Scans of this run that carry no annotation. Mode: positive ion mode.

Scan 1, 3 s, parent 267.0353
(61.011,2)
(73.047,100)
(75.027,2)
(91.058,89)
(114.073,4)
(210.990,2)
(211.026,7)
(225.042,6)
(227.022,11)
(229.001,39)
(240.948,4)
(247.014,5)
(248.988,5)
(250.970,3)
(251.004,9)
(252.983,28)
(265.020,23)
(267.035,22)

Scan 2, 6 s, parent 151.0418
(55.063,21)
(63.888,22)
(67.055,39)
(73.047,41)
(75.027,32)
(75.045,30)
(81.070,38)
(89.910,20)
(91.058,27)
(93.055,47)
(95.050,20)
(95.086,66)
(100.936,52)
(105.070,55)
(109.066,50)
(109.102,27)
(123.080,61)
(151.042,100)

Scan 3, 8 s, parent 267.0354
(61.011,2)
(73.047,100)
(75.027,3)
(91.058,96)
(114.074,4)
(211.028,6)
(225.043,6)
(227.022,11)
(229.001,36)
(240.947,4)
(247.012,7)
(248.989,4)
(250.969,3)
(251.004,9)
(251.977,2)
(252.983,27)
(265.020,25)
(267.035,22)

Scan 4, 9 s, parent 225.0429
(73.048,3)
(75.044,3)
(76.086,1)
(90.073,1)
(91.058,3)
(93.055,2)
(207.034,2)
(209.010,2)
(209.030,3)
(211.009,3)
(225.043,100)

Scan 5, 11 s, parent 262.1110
(73.047,43)
(91.058,52)
(221.084,11)
(239.095,100)

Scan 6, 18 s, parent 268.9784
(50.210,4)
(50.896,4)
(58.868,5)
(98.509,4)
(120.601,4)
(162.429,4)
(255.901,4)
(268.978,100)

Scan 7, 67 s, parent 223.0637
(73.047,25)
(107.086,19)
(135.044,29)
(149.060,32)
(163.038,18)
(163.113,20)
(167.072,21)
(177.055,60)
(205.049,20)
(209.010,20)
(218.215,57)
(223.061,100)

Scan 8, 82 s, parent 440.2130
(57.071,15)
(68.048,3)
(74.097,100)
(220.103,10)

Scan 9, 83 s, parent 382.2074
(57.071,10)
(74.097,100)
(218.038,17)
(303.331,7)

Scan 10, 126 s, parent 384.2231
(57.070,12)
(74.097,100)
(248.032,4)
(289.150,4)

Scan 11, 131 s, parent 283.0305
(83.086,9)
(89.060,77)
(133.086,22)
(268.978,100)

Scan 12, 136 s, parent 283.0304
(73.011,8)
(82.983,9)
(89.060,54)
(266.999,16)
(268.978,100)

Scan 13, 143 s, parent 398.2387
(51.813,3)
(54.805,3)
(56.895,3)
(57.071,10)
(74.097,100)
(144.490,4)
(153.714,4)
(218.601,18)
(351.481,4)

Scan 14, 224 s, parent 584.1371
(107.049,4)
(123.065,3)
(141.048,46)
(155.034,100)
(200.122,89)
(222.963,6)
(282.928,3)
(295.075,9)
(445.104,4)
(477.849,4)

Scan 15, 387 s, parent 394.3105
(67.055,12)
(74.097,5)
(79.054,15)
(81.070,7)
(91.055,14)
(93.070,13)
(95.086,6)
(105.070,9)
(107.086,6)
(108.081,6)
(160.112,10)
(161.119,9)
(162.128,8)
(174.128,8)
(188.143,6)
(202.158,6)
(376.300,6)
(394.309,100)

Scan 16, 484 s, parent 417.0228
(125.936,16)
(129.031,10)
(170.967,11)
(172.011,57)
(187.034,19)
(216.001,21)
(231.024,100)
(293.075,15)

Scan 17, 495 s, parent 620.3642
(73.098,6)
(74.097,100)
(217.093,18)
(217.119,18)
(234.859,6)
(303.306,7)
(303.340,9)

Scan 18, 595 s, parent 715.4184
(177.089,14)
(184.073,12)
(191.104,11)
(192.112,8)
(233.113,7)
(259.130,10)
(273.146,30)
(274.154,11)
(287.159,7)
(302.149,19)
(353.210,6)
(355.188,16)
(382.210,15)
(561.309,6)
(561.396,16)
(562.309,8)
(562.400,100)
(715.416,53)

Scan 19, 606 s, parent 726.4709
(71.086,4)
(85.075,4)
(86.097,16)
(95.086,4)
(125.000,10)
(184.073,100)
(184.917,4)
(185.076,4)
(194.031,4)
(303.325,8)
(372.410,4)
(405.434,4)

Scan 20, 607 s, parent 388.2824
(74.097,14)
(104.090,4)
(130.835,4)
(173.181,4)
(186.117,4)
(218.063,14)
(303.337,6)
(388.283,100)

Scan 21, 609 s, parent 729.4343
(149.094,21)
(177.089,27)
(184.073,39)
(191.104,28)
(192.112,13)
(259.130,19)
(273.146,100)
(274.154,42)
(287.126,11)
(302.149,56)
(339.193,17)
(353.208,15)
(355.188,12)
(381.204,38)
(382.212,79)
(396.229,44)
(575.333,16)
(729.434,68)

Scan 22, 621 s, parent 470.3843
(74.097,100)
(89.060,6)
(303.331,11)
(396.115,6)

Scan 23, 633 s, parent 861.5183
(60.082,5)
(61.029,4)
(85.029,4)
(86.097,21)
(125.001,7)
(184.073,100)
(185.077,11)
(315.368,3)
(332.054,3)
(443.227,5)
(497.293,3)
(545.688,3)
(605.273,10)
(659.363,5)
(813.553,4)
(861.512,35)

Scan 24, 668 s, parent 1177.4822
(457.238,9)
(458.244,3)
(483.216,6)
(484.229,6)
(485.233,13)
(486.241,8)
(501.225,3)
(502.239,3)
(511.211,3)
(513.228,17)
(514.232,5)
(529.223,8)
(545.255,10)
(587.229,9)
(588.233,15)
(589.244,100)
(590.247,31)
(591.251,17)

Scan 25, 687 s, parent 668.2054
(54.905,3)
(74.097,14)
(262.253,5)
(303.312,3)
(303.348,3)
(492.102,7)
(493.101,3)
(494.153,82)
(506.115,10)
(520.134,3)
(521.137,20)
(522.148,3)
(580.190,4)
(608.070,3)
(608.184,100)
(668.202,3)

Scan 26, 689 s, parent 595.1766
(54.905,4)
(74.097,8)
(95.086,4)
(135.117,4)
(145.102,4)
(217.024,17)
(303.315,5)
(479.126,7)
(493.107,4)
(494.152,100)
(522.146,8)
(595.178,41)

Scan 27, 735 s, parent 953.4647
(148.926,3)
(198.965,2)
(228.975,3)
(270.986,15)
(286.983,2)
(288.996,4)
(301.211,3)
(303.337,4)
(329.028,22)
(345.023,4)
(347.194,8)
(583.252,58)
(629.138,2)
(629.238,21)
(885.477,100)
(885.761,2)

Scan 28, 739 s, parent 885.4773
(125.936,2)
(168.955,2)
(182.970,2)
(198.965,5)
(210.965,2)
(228.976,2)
(270.986,24)
(286.981,4)
(288.997,6)
(301.212,6)
(329.028,35)
(345.023,2)
(347.195,10)
(527.297,2)
(583.252,74)
(629.236,32)
(885.476,100)

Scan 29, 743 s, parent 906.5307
(73.029,4)
(74.097,7)
(91.040,5)
(97.029,5)
(257.982,4)
(303.317,7)
(313.273,6)
(438.135,4)
(497.309,27)
(543.292,13)
(799.534,100)
(854.992,4)

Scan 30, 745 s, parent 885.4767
(62.982,2)
(125.936,2)
(168.955,2)
(182.971,2)
(198.965,5)
(228.975,3)
(270.986,23)
(286.982,3)
(288.996,5)
(301.212,3)
(329.028,39)
(345.022,2)
(347.196,11)
(481.314,2)
(583.252,76)
(629.236,29)
(749.521,2)
(885.477,100)

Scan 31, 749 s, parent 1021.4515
(115.955,3)
(148.926,8)
(154.014,3)
(270.986,13)
(288.997,4)
(303.331,8)
(329.029,19)
(345.023,9)
(347.194,8)
(486.005,3)
(583.252,54)
(629.239,25)
(641.905,4)
(720.130,4)
(724.343,3)
(885.478,100)
(913.594,3)
(914.587,48)

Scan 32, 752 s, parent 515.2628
(142.939,18)
(182.144,3)
(487.252,18)
(515.262,100)

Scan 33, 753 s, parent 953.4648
(198.964,3)
(228.975,3)
(270.986,15)
(286.982,3)
(288.997,3)
(301.211,4)
(303.327,3)
(329.028,27)
(345.021,3)
(347.195,6)
(583.252,52)
(629.236,24)
(885.477,100)

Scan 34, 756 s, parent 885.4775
(125.935,2)
(168.953,1)
(182.970,2)
(198.965,6)
(210.964,1)
(228.976,3)
(270.986,22)
(286.982,4)
(288.996,6)
(301.212,5)
(303.330,1)
(329.028,34)
(347.196,10)
(583.252,71)
(629.237,29)
(885.477,100)

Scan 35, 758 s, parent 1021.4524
(148.926,8)
(198.964,3)
(270.987,13)
(286.978,2)
(288.996,4)
(301.211,3)
(303.317,5)
(303.354,3)
(329.028,18)
(345.022,6)
(347.196,6)
(502.389,2)
(583.253,40)
(629.236,22)
(885.478,100)
(914.581,6)

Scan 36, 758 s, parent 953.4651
(198.965,2)
(270.986,14)
(286.978,2)
(288.996,3)
(301.210,5)
(329.028,19)
(347.200,5)
(583.253,52)
(629.237,26)
(885.477,100)

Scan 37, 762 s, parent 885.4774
(125.935,2)
(168.953,2)
(182.969,2)
(198.965,5)
(228.975,3)
(270.986,24)
(286.981,4)
(288.996,7)
(301.211,6)
(303.332,2)
(329.028,37)
(347.196,11)
(481.314,2)
(583.252,72)
(629.236,35)
(885.477,100)

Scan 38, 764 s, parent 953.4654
(270.986,13)
(288.995,5)
(301.212,3)
(329.028,22)
(345.025,3)
(347.196,6)
(583.252,46)
(629.237,20)
(885.477,100)

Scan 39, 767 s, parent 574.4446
(54.032,2)
(66.958,3)
(74.097,5)
(106.023,3)
(218.107,14)
(303.325,4)
(334.233,11)
(476.918,3)
(574.441,100)

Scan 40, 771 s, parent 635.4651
(67.055,5)
(69.071,5)
(82.008,4)
(90.977,18)
(92.066,4)
(103.949,4)
(158.964,10)
(193.827,4)
(226.952,10)
(303.330,13)
(311.259,17)
(325.214,10)
(381.240,6)
(635.463,100)

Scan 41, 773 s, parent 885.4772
(168.953,2)
(182.969,2)
(198.965,5)
(228.975,2)
(270.986,20)
(286.982,3)
(288.997,5)
(301.211,5)
(329.027,31)
(345.023,1)
(347.196,9)
(481.315,2)
(583.252,68)
(629.236,27)
(885.477,100)

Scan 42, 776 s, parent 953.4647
(198.966,3)
(270.986,14)
(288.996,4)
(301.211,3)
(329.027,21)
(345.020,2)
(347.194,6)
(509.308,2)
(523.323,2)
(583.252,53)
(629.236,22)
(671.359,4)
(685.372,3)
(885.476,100)

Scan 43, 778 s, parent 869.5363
(61.029,3)
(67.055,3)
(73.029,4)
(85.029,5)
(89.058,4)
(91.039,5)
(95.086,3)
(97.029,3)
(127.039,3)
(259.078,3)
(299.071,4)
(303.324,4)
(313.274,3)
(497.308,33)
(533.253,6)
(545.309,12)
(593.273,5)
(801.549,100)

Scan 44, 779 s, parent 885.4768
(62.982,2)
(168.954,2)
(182.971,2)
(198.964,4)
(228.976,2)
(270.986,18)
(286.981,3)
(288.996,5)
(301.211,3)
(329.028,33)
(347.196,7)
(583.252,66)
(629.236,26)
(885.476,100)

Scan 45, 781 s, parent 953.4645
(97.029,2)
(198.965,4)
(270.986,16)
(286.981,2)
(288.995,2)
(301.211,4)
(329.028,23)
(345.020,3)
(347.195,7)
(405.134,3)
(583.252,59)
(583.359,2)
(629.237,25)
(671.358,3)
(685.376,2)
(791.563,2)
(885.476,100)

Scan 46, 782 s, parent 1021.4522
(125.937,3)
(148.926,8)
(270.986,12)
(288.997,3)
(303.341,8)
(329.028,15)
(345.022,7)
(347.195,8)
(383.075,3)
(583.253,49)
(629.238,20)
(885.280,5)
(885.476,100)
(953.611,6)

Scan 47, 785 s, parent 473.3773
(57.071,11)
(74.097,100)
(167.148,6)
(303.324,12)

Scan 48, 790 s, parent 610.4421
(62.982,4)
(120.003,5)
(223.837,2)
(282.280,4)
(285.181,3)
(356.216,14)
(370.178,4)
(370.233,100)
(610.441,82)

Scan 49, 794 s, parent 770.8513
(57.071,4)
(58.993,5)
(74.097,4)
(90.977,64)
(158.964,59)
(184.073,5)
(201.201,4)
(226.927,6)
(226.952,100)
(362.926,11)
(504.034,4)
(683.751,5)

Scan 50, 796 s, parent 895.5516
(71.086,3)
(73.029,3)
(85.029,5)
(91.039,5)
(91.949,4)
(97.029,3)
(146.982,3)
(243.083,3)
(259.080,3)
(341.306,4)
(525.341,26)
(540.243,5)
(541.244,4)
(543.294,13)
(644.467,3)
(788.571,4)
(827.564,100)
(827.745,4)

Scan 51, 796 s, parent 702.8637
(56.892,3)
(90.977,65)
(158.964,59)
(184.073,19)
(221.971,3)
(226.952,100)
(303.325,11)
(353.419,4)
(362.925,8)

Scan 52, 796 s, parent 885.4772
(62.982,3)
(125.936,1)
(198.965,4)
(210.966,2)
(228.976,3)
(265.903,1)
(270.986,20)
(286.981,2)
(288.995,5)
(301.212,3)
(303.318,1)
(329.028,32)
(347.195,9)
(583.252,66)
(583.360,2)
(629.237,30)
(885.476,100)

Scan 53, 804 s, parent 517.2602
(54.039,1)
(128.155,1)
(132.955,2)
(157.002,1)
(203.254,1)
(303.329,4)
(433.846,1)
(446.242,2)
(461.269,5)
(473.196,2)
(488.220,18)
(489.258,7)
(502.237,5)
(517.259,100)

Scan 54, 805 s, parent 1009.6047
(73.029,2)
(85.029,4)
(91.039,3)
(97.029,3)
(347.094,3)
(405.137,7)
(497.309,4)
(523.324,7)
(659.361,13)
(685.377,25)
(779.563,6)
(941.617,100)

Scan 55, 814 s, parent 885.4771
(198.965,5)
(223.823,7)
(270.985,26)
(286.982,4)
(288.997,5)
(301.212,6)
(329.028,36)
(347.196,11)
(366.436,3)
(583.251,70)
(629.237,32)
(726.736,3)
(885.476,100)

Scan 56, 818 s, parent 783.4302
(78.110,5)
(86.097,7)
(125.000,5)
(184.073,39)
(198.966,6)
(270.985,21)
(329.027,25)
(527.188,7)
(555.223,47)
(583.251,19)
(647.242,15)
(783.427,100)

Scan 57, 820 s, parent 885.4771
(74.097,6)
(198.966,6)
(223.810,5)
(270.986,24)
(288.997,4)
(301.213,6)
(329.028,32)
(329.069,5)
(347.196,9)
(368.406,4)
(501.114,3)
(548.615,3)
(583.252,68)
(629.236,29)
(816.255,4)
(885.475,100)

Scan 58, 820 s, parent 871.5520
(61.029,3)
(71.086,3)
(73.029,4)
(81.071,3)
(85.029,4)
(91.040,4)
(95.086,4)
(459.217,4)
(460.225,7)
(461.235,5)
(497.306,14)
(533.255,34)
(537.296,3)
(547.324,24)
(592.266,15)
(593.276,39)
(803.564,100)
(803.735,3)

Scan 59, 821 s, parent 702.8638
(86.097,4)
(89.060,3)
(90.977,57)
(93.068,4)
(158.964,57)
(184.073,13)
(223.129,3)
(226.952,100)
(362.925,5)
(549.387,4)

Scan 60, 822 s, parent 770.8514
(90.977,56)
(158.964,55)
(184.074,4)
(226.951,100)
(294.939,5)
(303.335,4)
(362.924,9)
(619.672,3)

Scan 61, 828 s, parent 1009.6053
(73.029,3)
(74.097,3)
(85.029,4)
(97.029,3)
(249.995,2)
(250.273,2)
(301.268,3)
(303.346,5)
(347.096,3)
(348.401,2)
(405.136,5)
(497.307,4)
(523.323,5)
(659.366,14)
(685.377,24)
(779.555,5)
(941.404,3)
(941.618,100)

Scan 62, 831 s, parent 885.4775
(164.203,4)
(198.966,4)
(202.782,4)
(216.783,31)
(218.203,4)
(270.985,23)
(288.995,10)
(301.209,6)
(303.315,6)
(329.028,38)
(347.195,9)
(583.252,63)
(591.433,4)
(629.236,24)
(885.477,100)

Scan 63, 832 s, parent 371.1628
(73.029,4)
(87.901,5)
(155.122,5)
(246.746,4)
(303.323,14)
(371.163,100)

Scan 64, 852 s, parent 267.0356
(73.047,100)
(91.058,93)
(95.019,3)
(114.074,4)
(202.108,2)
(211.028,6)
(225.043,4)
(227.022,11)
(229.002,39)
(240.949,4)
(247.012,5)
(248.990,7)
(250.971,3)
(251.004,6)
(251.978,3)
(252.984,28)
(265.019,21)
(267.035,21)

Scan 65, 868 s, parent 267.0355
(61.011,4)
(73.047,100)
(91.058,92)
(114.074,4)
(210.992,3)
(211.027,6)
(223.026,3)
(225.043,8)
(227.022,13)
(229.001,39)
(236.956,3)
(247.012,6)
(248.990,6)
(250.966,4)
(251.004,8)
(252.983,27)
(265.020,19)
(267.035,25)

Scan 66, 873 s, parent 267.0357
(67.935,4)
(73.047,100)
(91.058,93)
(114.073,3)
(164.882,2)
(192.983,3)
(203.882,3)
(211.027,7)
(225.043,8)
(227.022,12)
(229.002,38)
(247.013,8)
(248.988,4)
(250.974,3)
(251.005,9)
(252.983,30)
(265.020,23)
(267.036,24)

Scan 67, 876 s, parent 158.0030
(63.003,3)
(72.082,3)
(78.998,15)
(97.008,34)
(106.992,39)
(113.060,2)
(116.071,2)
(120.024,2)
(125.003,100)
(130.008,2)
(148.019,5)

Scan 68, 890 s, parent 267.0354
(73.047,100)
(75.027,2)
(91.058,99)
(114.074,5)
(211.026,6)
(222.276,3)
(223.029,3)
(225.043,8)
(227.023,12)
(229.001,40)
(240.947,3)
(247.012,5)
(248.988,6)
(250.972,3)
(251.005,8)
(252.984,27)
(265.019,27)
(267.035,21)

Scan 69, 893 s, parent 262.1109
(70.955,3)
(73.047,45)
(91.058,51)
(148.871,3)
(221.084,7)
(235.900,4)
(239.095,100)

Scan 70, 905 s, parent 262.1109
(73.047,41)
(91.058,46)
(104.986,3)
(116.053,4)
(161.135,4)
(213.758,3)
(217.886,16)
(221.085,8)
(239.067,5)
(239.095,100)

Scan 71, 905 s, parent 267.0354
(73.047,100)
(75.027,2)
(91.058,94)
(114.074,5)
(192.982,3)
(211.027,6)
(225.043,7)
(227.022,11)
(229.001,36)
(240.946,3)
(247.012,5)
(248.988,6)
(250.970,2)
(251.005,9)
(252.983,27)
(253.012,2)
(265.020,23)
(267.035,22)

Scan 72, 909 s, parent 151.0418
(67.030,72)
(67.055,36)
(68.033,59)
(69.058,100)
(79.055,32)
(81.071,68)
(82.053,54)
(93.055,51)
(95.050,51)
(95.086,69)
(100.936,65)
(105.070,59)
(107.086,35)
(109.065,45)
(110.079,71)
(123.080,66)
(133.064,31)
(151.041,76)

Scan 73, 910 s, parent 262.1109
(73.047,37)
(88.120,3)
(91.058,47)
(143.181,4)
(221.085,9)
(239.095,100)

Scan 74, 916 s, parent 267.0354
(61.011,2)
(73.047,100)
(75.027,3)
(91.058,91)
(114.073,2)
(211.028,6)
(225.042,6)
(227.022,12)
(229.001,36)
(240.948,4)
(247.012,5)
(248.988,5)
(250.972,2)
(251.005,8)
(252.983,27)
(265.020,23)
(267.035,22)

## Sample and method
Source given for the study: environmental samples
Mass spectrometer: Q Exactive HF
Study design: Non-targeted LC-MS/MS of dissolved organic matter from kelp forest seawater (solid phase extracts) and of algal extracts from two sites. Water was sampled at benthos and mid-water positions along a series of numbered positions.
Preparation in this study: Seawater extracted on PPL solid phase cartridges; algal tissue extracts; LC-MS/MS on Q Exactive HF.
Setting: kelp forest site 1
Material: algal tissue extract
Data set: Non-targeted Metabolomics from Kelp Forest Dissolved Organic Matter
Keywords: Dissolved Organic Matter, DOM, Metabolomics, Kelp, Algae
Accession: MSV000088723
